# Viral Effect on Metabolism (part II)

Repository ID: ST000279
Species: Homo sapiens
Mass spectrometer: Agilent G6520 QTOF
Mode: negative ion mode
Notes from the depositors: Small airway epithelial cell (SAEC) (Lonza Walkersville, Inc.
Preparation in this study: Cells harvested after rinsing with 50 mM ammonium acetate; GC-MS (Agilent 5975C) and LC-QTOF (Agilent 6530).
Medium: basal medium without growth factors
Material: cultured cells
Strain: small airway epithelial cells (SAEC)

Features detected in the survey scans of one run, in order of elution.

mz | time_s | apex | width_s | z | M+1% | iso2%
248.049 | 567 | 1.3e3 | 26 | - | - | -
365.264 | 567 | 1.0e3 | 13 | - | - | -
197.001 | 567 | 7.7e2 | 9 | - | - | -
263.042 | 568 | 1.5e3 | 16 | - | - | -
269.042 | 569 | 1.1e3 | 18 | - | - | -
388.814 | 569 | 9.7e2 | 45 | - | - | -
352.035 | 570 | 1.1e3 | 20 | - | - | -
261.054 | 571 | 1.2e3 | 8 | - | - | -
344.980 | 572 | 1.0e3 | 7 | - | - | -
307.013 | 572 | 9.5e2 | 7 | - | - | -
262.073 | 572 | 8.6e2 | 27 | - | - | -
261.057 | 573 | 1.3e3 | 117 | - | - | -
327.017 | 573 | 1.2e3 | 15 | - | - | -
449.285 | 573 | 8.0e2 | 9 | - | - | -
194.936 | 574 | 1.5e3 | 51 | - | - | -
258.920 | 575 | 1.1e3 | 55 | - | - | -
156.952 | 575 | 1.0e3 | 41 | - | - | -
352.854 | 575 | 8.7e2 | 78 | - | - | -
351.096 | 576 | 9.7e2 | 13 | - | - | -
301.065 | 578 | 1.0e3 | 7 | - | - | -
265.027 | 578 | 8.4e2 | 25 | - | - | -
261.126 | 578 | 8.1e2 | 57 | - | - | -
263.046 | 579 | 1.2e3 | 13 | - | - | -
176.929 | 580 | 1.1e3 | 20 | - | - | -
116.999 | 580 | 9.1e2 | 27 | - | - | -
291.106 | 580 | 9.0e2 | 8 | - | - | -
234.050 | 581 | 9.0e2 | 9 | - | - | -
366.052 | 581 | 7.9e2 | 56 | - | - | -
195.040 | 581 | 7.8e2 | 9 | - | - | -
449.162 | 582 | 1.1e3 | 17 | - | - | -
185.154 | 582 | 8.5e2 | 38 | - | - | -
275.049 | 583 | 1.2e3 | 23 | - | - | -
234.999 | 583 | 8.0e2 | 34 | - | - | -
304.168 | 584 | 8.0e2 | 25 | - | - | -
210.920 | 584 | 7.6e2 | 7 | - | - | -
232.922 | 585 | 1.4e3 | 8 | 1 | 26 | -
205.053 | 585 | 1.3e3 | 236 | - | - | -
277.047 | 585 | 7.8e2 | 15 | - | - | -
434.290 | 586 | 1.1e3 | 16 | - | - | -
132.996 | 586 | 1.0e3 | 124 | - | - | -
